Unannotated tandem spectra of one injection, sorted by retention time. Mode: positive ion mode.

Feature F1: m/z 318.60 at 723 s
57.0682 | 57; 57.0704 | 28; 69.0670 | 29; 69.0693 | 31; 70.0375 | 31; 98.9819 | 28
125.0120 | 26; 132.0668 | 29; 149.0946 | 25; 164.0385 | 45; 165.0468 | 1000; 166.0493 | 88
166.0529 | 63; 166.0565 | 35; 167.0366 | 30; 167.0421 | 52; 219.0888 | 33; 268.2590 | 40
268.2682 | 46; 275.1475 | 46; 275.1522 | 62; 275.1568 | 75; 275.1638 | 36; 303.1469 | 164
303.1542 | 143; 303.1640 | 56; 304.1523 | 31; 304.1572 | 27

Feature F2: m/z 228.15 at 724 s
55.0534 | 693; 77.0369 | 497; 79.0534 | 604; 81.0681 | 540; 81.0706 | 442; 91.0512 | 865
91.0538 | 888; 93.0661 | 672; 93.0688 | 637; 95.0839 | 539; 105.0656 | 826; 105.0685 | 1000
107.0854 | 466; 119.0835 | 883; 121.0988 | 404; 129.0672 | 406; 131.0845 | 493; 133.0997 | 907
143.0833 | 464; 143.0867 | 434; 145.0987 | 553; 155.0826 | 504; 157.0996 | 407; 159.1154 | 584
161.0923 | 490; 161.0959 | 419; 161.1298 | 455; 165.0541 | 409

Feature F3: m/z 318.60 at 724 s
57.0672 | 38; 57.0704 | 51; 69.0681 | 69; 70.0375 | 56; 98.9833 | 39; 125.0120 | 36
133.0981 | 36; 157.1013 | 41; 164.0349 | 36; 164.0385 | 51; 164.0420 | 33; 165.0468 | 1000
166.0475 | 74; 166.0547 | 43; 167.0421 | 44; 219.0929 | 39; 268.2590 | 60; 268.2659 | 63
268.2728 | 33; 269.2670 | 40; 275.1568 | 69; 275.1638 | 58; 303.1493 | 168; 303.1542 | 183
303.1591 | 154; 303.1689 | 40; 304.1547 | 35; 304.1596 | 37

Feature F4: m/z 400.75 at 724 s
119.0851 | 133; 164.9188 | 119; 329.0789 | 154; 344.1007 | 212; 354.3368 | 310; 372.0867 | 133
372.0921 | 155; 372.1002 | 116; 372.1057 | 168; 372.3467 | 1000; 373.1815 | 118; 373.3415 | 159
373.3496 | 258; 373.3578 | 197; 375.1964 | 126; 381.2134 | 155; 383.2169 | 135; 385.2311 | 141
385.2366 | 124; 385.2449 | 157; 387.2092 | 131; 387.2147 | 156; 387.2506 | 114; 389.2034 | 131
389.2283 | 167; 399.2205 | 141; 399.2261 | 123; 399.2485 | 123

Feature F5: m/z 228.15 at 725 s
55.0534 | 749; 67.0519 | 553; 69.0669 | 555; 77.0369 | 538; 79.0521 | 443; 81.0668 | 561
91.0511 | 669; 91.0538 | 681; 93.0688 | 845; 95.0826 | 584; 105.0671 | 923; 107.0840 | 467
109.0981 | 371; 117.0669 | 401; 119.0850 | 1000; 121.0617 | 381; 121.0988 | 438; 131.0797 | 378
131.0829 | 409; 133.0964 | 674; 133.1013 | 602; 143.0833 | 449; 143.0867 | 423; 145.0987 | 595
145.1021 | 419; 157.0996 | 387; 159.1118 | 378; 159.1154 | 379

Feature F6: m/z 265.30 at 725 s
55.0513 | 418; 55.0534 | 429; 67.0519 | 395; 69.0681 | 538; 69.0704 | 474; 81.0681 | 649
81.0719 | 410; 95.0812 | 609; 95.0839 | 755; 105.0685 | 517; 119.0820 | 769; 129.0672 | 596
131.0829 | 590; 133.1013 | 528; 143.0833 | 460; 145.0987 | 552; 145.1038 | 443; 157.0978 | 816
157.1013 | 1000; 159.1154 | 547; 169.0949 | 471; 169.1004 | 418; 171.1144 | 470; 181.1024 | 412
197.1318 | 432; 205.1006 | 418; 255.1384 | 405; 256.2945 | 586

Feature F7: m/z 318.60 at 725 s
57.0672 | 58; 69.0669 | 53; 70.0375 | 60; 79.0521 | 66; 98.9819 | 131; 105.0671 | 59
109.1024 | 52; 121.0988 | 79; 127.0117 | 54; 131.0845 | 57; 157.0960 | 62; 161.0941 | 70
164.0366 | 57; 165.0468 | 1000; 166.0475 | 101; 166.0511 | 118; 167.0421 | 61; 167.0457 | 78
268.2590 | 102; 268.2636 | 110; 275.1544 | 68; 275.1614 | 65; 303.1469 | 132; 303.1518 | 219
303.1566 | 172; 303.1640 | 65; 315.1494 | 72; 315.1943 | 54

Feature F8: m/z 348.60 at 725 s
98.9777 | 730; 98.9805 | 1000; 105.0671 | 735; 107.0811 | 631; 107.0869 | 595; 135.0763 | 723
143.0816 | 621; 145.0987 | 597; 169.0986 | 575; 185.1353 | 641; 201.1273 | 617; 217.1109 | 595
217.1151 | 907; 217.1213 | 790; 327.0879 | 779; 329.0789 | 659; 329.2037 | 602; 329.2113 | 795
329.2164 | 587; 329.2215 | 817; 331.1781 | 589; 331.1857 | 759; 331.2087 | 635; 337.1779 | 659
339.2122 | 673; 345.1040 | 635; 345.1979 | 619; 345.2083 | 628

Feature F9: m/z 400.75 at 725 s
107.0811 | 74; 109.0995 | 75; 119.0820 | 112; 164.9170 | 99; 164.9206 | 81; 173.1348 | 81
344.1033 | 72; 354.3262 | 208; 354.3368 | 486; 354.3473 | 199; 355.3390 | 93; 372.3494 | 1000
373.2004 | 75; 373.2058 | 80; 373.2194 | 82; 373.3387 | 131; 373.3523 | 229; 373.3577 | 159
383.2196 | 72; 385.2283 | 78; 385.2366 | 79; 387.1705 | 72; 387.2119 | 77; 387.2285 | 71
397.1867 | 79; 397.2343 | 78; 399.2120 | 74; 399.2260 | 73

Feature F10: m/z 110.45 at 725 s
51.0220 | 81; 53.0369 | 44; 55.0523 | 123; 55.0544 | 92; 58.0641 | 1000; 59.0718 | 283
62.9285 | 216; 62.9608 | 43; 64.9263 | 88; 65.0372 | 118; 66.0316 | 30; 66.0350 | 28
67.0530 | 105; 69.0424 | 45; 70.0633 | 43; 77.0357 | 122; 77.0381 | 141; 79.0521 | 89
80.0488 | 27; 80.9708 | 135; 86.0946 | 34; 91.0525 | 141; 91.0578 | 57; 93.0404 | 46
93.0431 | 86; 96.0776 | 29; 103.9549 | 53; 105.0671 | 37

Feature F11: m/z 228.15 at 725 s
55.0523 | 727; 67.0530 | 558; 69.0681 | 424; 77.0369 | 360; 79.0509 | 454; 79.0534 | 575
81.0694 | 561; 91.0525 | 831; 93.0661 | 700; 95.0853 | 476; 105.0685 | 1000; 107.0825 | 532
119.0820 | 827; 121.0988 | 406; 129.0688 | 496; 131.0813 | 429; 131.0845 | 448; 133.0964 | 567
133.0997 | 593; 133.1029 | 383; 141.0670 | 401; 143.0850 | 447; 145.1004 | 544; 147.1162 | 466
157.0996 | 536; 159.1118 | 359; 159.1154 | 456; 179.0829 | 349

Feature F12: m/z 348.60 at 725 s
81.0681 | 448; 95.0826 | 511; 98.9819 | 954; 109.0995 | 741; 119.0835 | 527; 121.1003 | 707
145.0970 | 544; 145.1004 | 624; 159.1136 | 463; 164.9206 | 438; 173.0941 | 522; 195.1147 | 487
217.1130 | 562; 217.1171 | 1000; 217.1213 | 460; 227.1404 | 540; 327.0702 | 542; 327.0778 | 545
329.2266 | 473; 329.2317 | 588; 330.2361 | 419; 331.1857 | 412; 339.1889 | 415; 339.1992 | 882
343.1301 | 415; 343.1821 | 638; 343.2237 | 445; 345.1979 | 453

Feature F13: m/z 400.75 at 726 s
88.0727 | 36; 88.0767 | 35; 102.0883 | 35; 106.0840 | 45; 119.0835 | 40; 164.9206 | 38
217.1192 | 37; 354.3235 | 98; 354.3341 | 390; 354.3420 | 318; 354.3553 | 42; 355.3310 | 61
355.3363 | 67; 355.3443 | 64; 355.3495 | 51; 355.3575 | 41; 372.3494 | 1000; 373.3523 | 209
373.3713 | 40; 374.3457 | 36; 375.2208 | 34; 385.2366 | 51; 387.2036 | 36; 387.2147 | 34
387.2229 | 36; 393.2072 | 33; 399.2317 | 40

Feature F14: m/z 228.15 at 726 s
55.0523 | 1000; 67.0530 | 458; 69.0681 | 377; 77.0357 | 508; 79.0509 | 400; 81.0681 | 646
91.0511 | 639; 91.0538 | 804; 93.0674 | 932; 93.0701 | 630; 95.0826 | 541; 95.0853 | 450
105.0671 | 800; 105.0699 | 671; 107.0810 | 419; 107.0840 | 576; 109.1010 | 440; 117.0684 | 391
119.0835 | 771; 121.0632 | 373; 129.0672 | 370; 133.0980 | 459; 133.1013 | 452; 143.0850 | 436
145.0970 | 464; 145.1004 | 461; 157.0995 | 388; 159.1136 | 473

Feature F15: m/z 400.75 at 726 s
57.0682 | 24; 88.0740 | 41; 102.0897 | 31; 106.0854 | 38; 164.9170 | 25; 310.3061 | 26
310.3110 | 25; 354.3393 | 340; 355.3389 | 87; 355.3442 | 61; 355.3521 | 41; 371.1854 | 24
372.3330 | 173; 372.3466 | 1000; 373.2058 | 30; 373.3414 | 153; 373.3522 | 236; 373.3577 | 142
373.3712 | 50; 374.3484 | 26; 374.3565 | 33; 375.2235 | 23; 381.1996 | 26; 381.2050 | 23
383.2195 | 36; 385.1952 | 25; 391.2304 | 27; 399.2176 | 30

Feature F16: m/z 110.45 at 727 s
51.0210 | 61; 53.0379 | 34; 55.0169 | 32; 55.0534 | 128; 58.0641 | 1000; 59.0718 | 281
62.9274 | 259; 62.9608 | 37; 62.9641 | 30; 64.9252 | 71; 64.9274 | 52; 65.0372 | 123
66.0327 | 33; 67.0519 | 99; 69.0413 | 37; 69.0436 | 31; 69.0669 | 30; 77.0357 | 125
77.0381 | 128; 79.0534 | 90; 80.9721 | 141; 91.0525 | 137; 91.0578 | 40; 93.0444 | 85
95.0839 | 36; 98.9805 | 34; 103.9534 | 54; 105.0671 | 63

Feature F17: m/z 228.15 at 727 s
55.0523 | 1000; 67.0507 | 764; 67.0542 | 587; 77.0357 | 639; 77.0381 | 531; 79.0534 | 646
81.0668 | 799; 91.0538 | 841; 93.0674 | 893; 95.0839 | 876; 105.0656 | 791; 105.0685 | 907
105.0714 | 728; 107.0825 | 563; 109.0980 | 479; 119.0820 | 916; 119.0850 | 975; 121.0987 | 576
128.0596 | 468; 131.0829 | 543; 131.0861 | 504; 133.0964 | 572; 133.0996 | 795; 141.0670 | 559
143.0816 | 483; 145.0970 | 545; 157.0995 | 491; 159.1136 | 467

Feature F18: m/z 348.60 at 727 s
88.0727 | 516; 88.0753 | 860; 95.0826 | 456; 98.9833 | 571; 105.0671 | 438; 107.0810 | 450
107.0854 | 602; 109.0980 | 430; 119.0820 | 492; 133.1013 | 526; 135.0779 | 404; 145.0970 | 556
155.1403 | 395; 155.1438 | 404; 159.1189 | 386; 189.0119 | 593; 189.0157 | 393; 203.0470 | 473
217.1192 | 1000; 310.3061 | 468; 327.0726 | 426; 327.0777 | 437; 327.0828 | 452; 329.2342 | 407
333.2095 | 386; 337.2139 | 394; 339.2121 | 461; 345.2031 | 527

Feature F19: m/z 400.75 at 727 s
88.0740 | 42; 102.0883 | 21; 102.0911 | 24; 106.0825 | 23; 119.0804 | 22; 121.1003 | 22
310.3061 | 23; 310.3135 | 24; 354.3367 | 319; 354.3578 | 29; 355.3363 | 67; 355.3416 | 73
372.3249 | 21; 372.3466 | 1000; 373.3441 | 149; 373.3495 | 188; 373.3577 | 135; 374.3457 | 31
374.3511 | 32; 374.3593 | 23

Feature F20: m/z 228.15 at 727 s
55.0523 | 593; 67.0518 | 480; 67.0541 | 443; 69.0692 | 436; 77.0369 | 583; 79.0508 | 486
79.0533 | 443; 81.0680 | 536; 91.0511 | 708; 91.0551 | 742; 93.0674 | 777; 95.0852 | 544
105.0670 | 1000; 105.0699 | 765; 107.0810 | 435; 107.0839 | 566; 117.0653 | 406; 119.0834 | 946
121.0987 | 400; 129.0671 | 434; 131.0828 | 491; 133.0963 | 599; 133.0996 | 538; 141.0686 | 413
143.0816 | 490; 145.1003 | 453; 147.1144 | 393; 157.1012 | 481

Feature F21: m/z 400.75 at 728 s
88.0726 | 36; 88.0753 | 40; 106.0825 | 23; 106.0839 | 23; 106.0868 | 22; 354.3365 | 329
354.3603 | 21; 355.3308 | 44; 355.3361 | 66; 355.3414 | 72; 355.3520 | 23; 372.3491 | 1000
373.3493 | 213; 373.3683 | 38; 374.3482 | 26; 374.3564 | 27

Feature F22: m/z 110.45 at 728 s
51.0219 | 89; 55.0523 | 115; 55.0544 | 92; 55.0565 | 39; 56.0463 | 31; 58.0641 | 1000
59.0707 | 240; 59.0728 | 231; 62.9273 | 223; 62.9619 | 40; 64.9263 | 76; 65.0360 | 95
65.0394 | 89; 66.0315 | 36; 67.0530 | 98; 69.0424 | 37; 69.0669 | 34; 77.0356 | 99
77.0381 | 124; 79.0521 | 77; 80.9720 | 176; 86.0946 | 29; 91.0511 | 117; 93.0430 | 75
93.0457 | 66; 95.0839 | 47; 103.9534 | 37; 105.0670 | 41

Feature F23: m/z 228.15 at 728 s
55.0533 | 949; 67.0530 | 503; 69.0669 | 486; 69.0692 | 513; 77.0356 | 600; 79.0521 | 647
81.0680 | 594; 91.0538 | 835; 93.0674 | 1000; 95.0825 | 852; 105.0656 | 888; 105.0684 | 855
107.0824 | 505; 107.0868 | 401; 109.1009 | 566; 119.0819 | 835; 121.0971 | 565; 129.0671 | 456
131.0828 | 533; 131.0860 | 412; 133.0979 | 794; 143.0816 | 497; 145.0986 | 537; 145.1020 | 484
147.1161 | 434; 157.0995 | 537; 159.1135 | 499; 171.1161 | 447

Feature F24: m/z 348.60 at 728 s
71.0822 | 926; 81.0680 | 687; 88.0766 | 901; 95.0825 | 629; 98.9819 | 757; 98.9846 | 917
102.0911 | 721; 106.0839 | 787; 107.0839 | 770; 109.0994 | 732; 119.0819 | 781; 121.0987 | 618
121.1033 | 625; 133.0979 | 666; 145.0986 | 1000; 147.0787 | 648; 155.1385 | 671; 157.1012 | 616
217.1170 | 679; 331.2059 | 620; 333.2068 | 639; 339.1938 | 620; 339.2068 | 759; 341.1694 | 633
341.2238 | 595; 343.1845 | 591; 345.2107 | 645; 345.2316 | 612

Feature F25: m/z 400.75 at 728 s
88.0740 | 48; 102.0882 | 26; 102.0925 | 27; 106.0839 | 34; 354.3286 | 175; 354.3365 | 331
354.3418 | 300; 355.3334 | 58; 355.3414 | 69; 372.3491 | 1000; 373.3276 | 22; 373.3385 | 71
373.3521 | 228; 373.3710 | 39; 374.3591 | 29

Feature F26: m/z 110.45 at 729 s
51.0219 | 74; 53.0369 | 42; 55.0533 | 118; 58.0640 | 1000; 59.0707 | 243; 62.9273 | 270
62.9619 | 31; 64.9240 | 69; 64.9263 | 55; 64.9297 | 29; 65.0360 | 118; 66.0315 | 36
66.0338 | 27; 67.0530 | 86; 69.0669 | 33; 69.0692 | 26; 77.0369 | 138; 79.0496 | 47
79.0521 | 88; 80.9733 | 113; 81.0680 | 28; 86.0946 | 29; 91.0524 | 123; 93.0417 | 90
93.0444 | 87; 95.0839 | 31; 103.9519 | 38; 105.0684 | 30

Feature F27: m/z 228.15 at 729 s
55.0523 | 705; 57.0682 | 444; 67.0530 | 486; 69.0669 | 462; 77.0381 | 559; 79.0521 | 539
79.0546 | 552; 81.0680 | 681; 91.0524 | 766; 93.0674 | 877; 95.0839 | 591; 105.0684 | 979
107.0853 | 800; 109.0980 | 465; 119.0850 | 1000; 121.0601 | 537; 121.0987 | 489; 128.0596 | 518
129.0671 | 557; 129.0703 | 446; 131.0828 | 600; 131.0860 | 562; 133.1012 | 787; 143.0815 | 605
145.0969 | 489; 147.1161 | 471; 155.0843 | 501; 159.1152 | 527

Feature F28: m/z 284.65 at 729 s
57.0671 | 289; 57.0692 | 302; 88.0740 | 1000; 93.0674 | 327; 105.0670 | 282; 106.0796 | 375
106.0839 | 783; 106.0882 | 472; 107.0824 | 322; 109.0965 | 316; 109.0994 | 298; 119.0834 | 317
145.0986 | 311; 145.1037 | 336; 157.0994 | 293; 159.1152 | 292; 168.0795 | 325; 201.0455 | 405
209.1349 | 404; 227.1381 | 334; 227.1445 | 389; 227.1952 | 478; 227.1995 | 522; 227.2037 | 487
244.0543 | 266; 244.0587 | 287; 279.0872 | 328; 279.0943 | 413

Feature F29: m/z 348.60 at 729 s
81.0655 | 314; 88.0753 | 364; 95.0839 | 408; 98.9805 | 1000; 98.9832 | 990; 105.0670 | 471
105.0713 | 290; 107.0839 | 296; 109.0980 | 394; 109.1024 | 316; 119.0819 | 416; 119.0850 | 354
121.0956 | 428; 131.0828 | 484; 135.1186 | 293; 157.0959 | 304; 157.0994 | 295; 159.1135 | 323
172.1129 | 398; 187.1078 | 352; 217.1149 | 335; 327.0750 | 403; 329.2263 | 473; 333.1965 | 315
339.2067 | 338; 339.2145 | 375; 339.2248 | 341; 343.1844 | 310

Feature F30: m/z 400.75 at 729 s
88.0740 | 40; 102.0882 | 30; 106.0839 | 30; 109.0994 | 21; 310.3108 | 23; 354.3391 | 309
355.3334 | 53; 355.3413 | 83; 355.3493 | 50; 372.3247 | 21; 372.3464 | 1000; 373.3330 | 33
373.3466 | 179; 373.3520 | 193; 373.3737 | 20; 374.3563 | 29; 397.2032 | 21

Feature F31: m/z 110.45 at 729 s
51.0219 | 66; 53.0359 | 23; 53.0389 | 25; 55.0533 | 104; 56.0473 | 23; 57.0682 | 28
58.0640 | 1000; 59.0707 | 245; 62.9273 | 266; 62.9574 | 30; 62.9607 | 30; 62.9630 | 28
64.9251 | 75; 65.0383 | 126; 66.0315 | 35; 67.0530 | 101; 69.0424 | 32; 77.0381 | 115
78.0394 | 24; 79.0533 | 84; 79.0571 | 33; 80.9707 | 122; 80.9733 | 84; 81.0668 | 39
91.0538 | 130; 93.0430 | 83; 103.9533 | 31; 105.0699 | 25

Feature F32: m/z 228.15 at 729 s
55.0533 | 833; 69.0692 | 459; 77.0356 | 539; 77.0393 | 437; 79.0521 | 617; 81.0668 | 574
81.0693 | 663; 91.0524 | 819; 93.0687 | 729; 95.0825 | 543; 95.0852 | 490; 105.0684 | 867
107.0824 | 486; 107.0853 | 548; 109.0980 | 397; 117.0699 | 435; 119.0834 | 1000; 121.0971 | 576
121.1002 | 550; 129.0655 | 456; 129.0687 | 396; 129.0719 | 419; 131.0844 | 411; 133.0996 | 907
143.0832 | 479; 145.0986 | 492; 145.1020 | 484; 157.1012 | 430

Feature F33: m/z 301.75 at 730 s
55.0523 | 37; 57.0682 | 37; 69.0692 | 68; 95.0852 | 36; 105.0656 | 39; 107.0824 | 51
119.0850 | 42; 121.1002 | 38; 131.0812 | 36; 133.0963 | 36; 143.0849 | 55; 145.0986 | 36
157.0977 | 49; 157.1012 | 36; 161.0958 | 36; 164.0401 | 38; 165.0467 | 1000; 166.0419 | 36
166.0492 | 76; 166.0546 | 51; 167.0383 | 52; 167.0419 | 55; 173.1273 | 38; 199.1056 | 37
199.1115 | 47; 209.1349 | 40; 297.1831 | 39; 299.2049 | 45

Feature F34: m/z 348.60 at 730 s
69.0669 | 548; 88.0740 | 718; 95.0825 | 521; 106.0853 | 516; 107.0810 | 505; 109.0994 | 471
119.0819 | 742; 121.0431 | 573; 121.0477 | 509; 121.1002 | 521; 133.1044 | 474; 149.0979 | 528
159.1152 | 533; 172.1055 | 483; 172.1092 | 1000; 203.0529 | 633; 211.1516 | 481; 217.1170 | 540
326.9709 | 531; 327.0750 | 706; 335.2111 | 497; 336.2477 | 474; 337.1905 | 582; 339.2171 | 618
339.2274 | 495; 343.1923 | 483; 343.2209 | 491; 345.2107 | 587

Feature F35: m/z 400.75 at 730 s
88.0713 | 41; 88.0740 | 67; 106.0810 | 28; 106.0868 | 29; 164.9169 | 27; 164.9223 | 44
223.1424 | 26; 310.3108 | 25; 354.3338 | 362; 354.3391 | 377; 355.3308 | 39; 355.3387 | 80
355.3519 | 39; 372.3491 | 1000; 373.1784 | 26; 373.3493 | 194; 373.3547 | 189; 373.3710 | 32
374.3536 | 35; 374.3590 | 26; 375.2124 | 25; 381.1747 | 31; 381.2103 | 24; 383.2330 | 25
385.2308 | 26; 389.1920 | 26; 391.1885 | 29; 393.2208 | 38

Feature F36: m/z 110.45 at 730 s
51.0219 | 70; 53.0379 | 34; 55.0533 | 152; 55.9328 | 29; 58.0640 | 1000; 59.0717 | 274
62.9284 | 232; 62.9618 | 33; 64.9274 | 60; 65.0371 | 82; 66.0327 | 43; 66.0349 | 31
67.0530 | 83; 67.0553 | 59; 69.0412 | 32; 69.0680 | 30; 70.0621 | 33; 77.0368 | 140
79.0533 | 95; 79.0571 | 40; 80.0487 | 35; 80.9720 | 120; 91.0510 | 126; 91.0551 | 113
93.0416 | 65; 93.0457 | 58; 103.9533 | 44; 105.0670 | 34

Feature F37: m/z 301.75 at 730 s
55.0544 | 41; 69.0319 | 53; 69.0669 | 104; 69.0704 | 64; 81.0693 | 44; 93.0674 | 40
95.0838 | 41; 109.0979 | 42; 119.0819 | 46; 121.0986 | 53; 131.0812 | 42; 133.1011 | 40
139.1096 | 42; 145.0986 | 71; 157.0976 | 37; 159.1152 | 45; 161.0957 | 42; 164.0347 | 38
165.0467 | 1000; 166.0491 | 86; 166.0527 | 71; 167.0419 | 58; 171.1124 | 43; 173.0940 | 37
173.1328 | 50; 183.1141 | 41; 199.1095 | 45; 299.1950 | 50

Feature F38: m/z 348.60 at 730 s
69.0704 | 564; 81.0680 | 499; 98.9804 | 514; 98.9832 | 1000; 105.0670 | 443; 109.0994 | 562
119.0834 | 661; 121.0415 | 580; 121.0446 | 675; 121.0986 | 585; 145.1002 | 513; 157.0871 | 686
159.1116 | 475; 172.1091 | 803; 172.1128 | 786; 172.1165 | 524; 173.1291 | 443; 175.1093 | 605
213.1205 | 440; 217.1190 | 590; 283.1709 | 436; 326.9607 | 403; 327.0774 | 461; 329.2008 | 522
329.2135 | 590; 341.1693 | 426; 341.2133 | 466; 343.1843 | 618

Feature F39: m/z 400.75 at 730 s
88.0739 | 63; 102.0882 | 46; 106.0824 | 43; 107.0839 | 40; 109.0994 | 50; 164.9150 | 46
199.1471 | 42; 354.3390 | 382; 354.3443 | 236; 355.3412 | 93; 355.3465 | 55; 371.2230 | 42
372.3463 | 1000; 373.2000 | 43; 373.3383 | 70; 373.3492 | 239; 373.3655 | 57; 375.2204 | 44
377.1727 | 50; 377.2327 | 48; 381.2294 | 53; 383.2247 | 57; 383.2466 | 41; 385.1893 | 53
389.2196 | 57; 389.2251 | 44; 397.2366 | 41; 397.2478 | 55

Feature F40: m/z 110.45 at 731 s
51.0209 | 61; 53.0379 | 31; 55.0158 | 33; 55.0523 | 131; 58.0640 | 1000; 59.0717 | 301
59.0761 | 53; 62.9273 | 269; 62.9618 | 42; 64.9251 | 68; 64.9296 | 29; 65.0371 | 152
66.0327 | 36; 66.0349 | 30; 67.0530 | 130; 69.0435 | 34; 69.0692 | 36; 77.0381 | 137
79.0533 | 87; 80.9720 | 134; 91.0537 | 179; 93.0430 | 75; 93.0470 | 49; 98.9832 | 28
103.0507 | 31; 103.9533 | 30; 105.0670 | 41; 105.0713 | 34

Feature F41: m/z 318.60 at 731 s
69.0680 | 49; 81.0680 | 37; 83.0850 | 34; 95.0852 | 35; 98.9776 | 39; 98.9818 | 100
119.0834 | 40; 119.0864 | 32; 159.0798 | 35; 165.0467 | 1000; 166.0437 | 72; 166.0473 | 105
166.0582 | 34; 167.0383 | 37; 167.0419 | 46; 167.0455 | 53; 169.0966 | 33; 197.1296 | 35
205.0381 | 106; 205.0441 | 144; 205.0521 | 42; 303.1490 | 98; 303.1563 | 86; 310.2341 | 33
311.2041 | 37; 313.1760 | 38; 315.1915 | 74; 315.2039 | 36

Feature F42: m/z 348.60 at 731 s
98.9790 | 604; 98.9818 | 881; 105.0655 | 391; 105.0684 | 371; 107.0824 | 503; 109.1009 | 500
117.0668 | 377; 119.0819 | 423; 121.0415 | 717; 121.0446 | 479; 121.0492 | 367; 121.1002 | 364
123.0233 | 453; 135.0794 | 392; 147.1144 | 354; 159.1134 | 455; 169.0984 | 387; 171.1124 | 385
172.1091 | 1000; 172.1128 | 701; 173.1328 | 433; 201.1231 | 401; 203.0489 | 373; 215.1419 | 425
329.2033 | 425; 335.1596 | 471; 336.2502 | 432; 346.3252 | 364

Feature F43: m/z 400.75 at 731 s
88.0726 | 65; 121.1002 | 104; 164.9204 | 80; 354.3364 | 338; 354.3443 | 272; 355.3333 | 76
355.3386 | 102; 372.3436 | 1000; 372.3517 | 920; 373.3411 | 152; 373.3519 | 231; 373.3628 | 97
377.1917 | 72; 379.1956 | 73; 379.2311 | 87; 381.1938 | 72; 381.2020 | 71; 381.2130 | 72
383.2164 | 68; 384.2449 | 65; 384.2559 | 76; 391.2051 | 72; 391.2411 | 78; 393.2485 | 88
399.2200 | 89

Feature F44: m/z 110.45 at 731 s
51.0219 | 68; 53.0368 | 47; 55.0523 | 102; 56.0473 | 29; 58.0640 | 1000; 59.0717 | 288
62.9284 | 310; 62.9640 | 29; 64.9240 | 58; 64.9262 | 76; 65.0360 | 99; 65.0383 | 96
66.0304 | 37; 67.0518 | 109; 69.0435 | 34; 69.0669 | 34; 70.0632 | 36; 77.0380 | 157
79.0520 | 87; 79.0558 | 55; 80.9720 | 118; 86.0932 | 30; 91.0537 | 164; 93.0430 | 81
98.9832 | 37; 103.9533 | 42; 105.0669 | 32; 105.0698 | 38

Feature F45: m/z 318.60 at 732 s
69.0669 | 29; 69.0692 | 35; 83.0837 | 27; 98.9832 | 21; 107.0708 | 22; 107.0824 | 24
109.0979 | 21; 121.1002 | 21; 157.1029 | 22; 159.0762 | 26; 159.1152 | 21; 165.0466 | 1000
166.0473 | 71; 166.0509 | 70; 167.0400 | 41; 205.0400 | 128; 303.1489 | 62; 303.1562 | 41
315.1889 | 23; 315.2039 | 23

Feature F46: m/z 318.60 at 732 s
69.0680 | 48; 83.0837 | 27; 98.9790 | 24; 98.9818 | 42; 98.9860 | 29; 111.1174 | 23
132.0634 | 21; 145.1002 | 21; 159.0797 | 21; 165.0466 | 1000; 166.0473 | 80; 166.0545 | 54
167.0400 | 45; 167.0491 | 24; 205.0420 | 144; 206.0423 | 23; 206.0463 | 24; 303.1391 | 33
303.1440 | 51; 303.1514 | 82; 303.1587 | 57; 315.1964 | 22

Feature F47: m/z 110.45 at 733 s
51.0219 | 70; 53.0359 | 46; 55.0523 | 135; 58.0641 | 1000; 59.0675 | 60; 59.0718 | 325
62.9273 | 289; 62.9596 | 33; 62.9619 | 56; 64.9252 | 81; 65.0361 | 141; 66.0316 | 39
67.0530 | 107; 69.0413 | 36; 69.0436 | 37; 70.0645 | 39; 77.0369 | 174; 79.0509 | 80
79.0534 | 92; 80.9708 | 132; 80.9733 | 125; 80.9771 | 38; 81.0681 | 35; 91.0538 | 163
93.0403 | 69; 93.0430 | 96; 103.9534 | 51; 105.0670 | 49

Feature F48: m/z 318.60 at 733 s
69.0693 | 25; 105.0685 | 21; 165.0468 | 1000; 166.0492 | 106; 167.0384 | 28; 167.0420 | 32
167.0456 | 36; 205.0402 | 120; 206.0465 | 21; 303.1394 | 25; 303.1492 | 57; 303.1589 | 40

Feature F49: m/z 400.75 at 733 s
119.0835 | 420; 161.1368 | 357; 164.9169 | 327; 164.9205 | 504; 171.1161 | 363; 327.0776 | 287
354.3287 | 698; 354.3366 | 547; 372.3438 | 855; 372.3492 | 1000; 373.3494 | 280; 377.2029 | 333
377.2274 | 291; 379.1821 | 446; 379.2231 | 305; 381.2022 | 372; 381.2077 | 356; 381.2324 | 313
383.2166 | 538; 383.2469 | 284; 385.1344 | 291; 387.1730 | 319; 389.1893 | 288; 389.2253 | 305
397.2341 | 282; 397.2397 | 378; 399.2090 | 315; 399.2147 | 275

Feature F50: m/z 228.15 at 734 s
55.0534 | 866; 57.0682 | 711; 67.0519 | 464; 67.0542 | 464; 69.0693 | 810; 77.0369 | 438
79.0534 | 527; 81.0668 | 427; 81.0693 | 500; 91.0524 | 736; 91.0551 | 511; 93.0688 | 945
95.0825 | 822; 105.0685 | 916; 107.0839 | 933; 109.0980 | 486; 119.0835 | 1000; 121.1003 | 895
125.0952 | 586; 128.0596 | 452; 131.0845 | 496; 133.0980 | 880; 133.1012 | 833; 135.1138 | 479
147.1162 | 556; 189.1604 | 454; 189.1662 | 476; 209.1898 | 589

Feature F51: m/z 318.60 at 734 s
69.0681 | 22; 132.0699 | 21; 139.1081 | 21; 165.0468 | 1000; 166.0474 | 73; 166.0510 | 84
167.0402 | 47; 167.0456 | 26; 205.0402 | 147; 205.0523 | 24; 303.1516 | 53; 303.1589 | 47

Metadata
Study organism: Water
Run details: material: river water passive sampler extract; method: pre-defined method, reversed-phase LC-HRMS
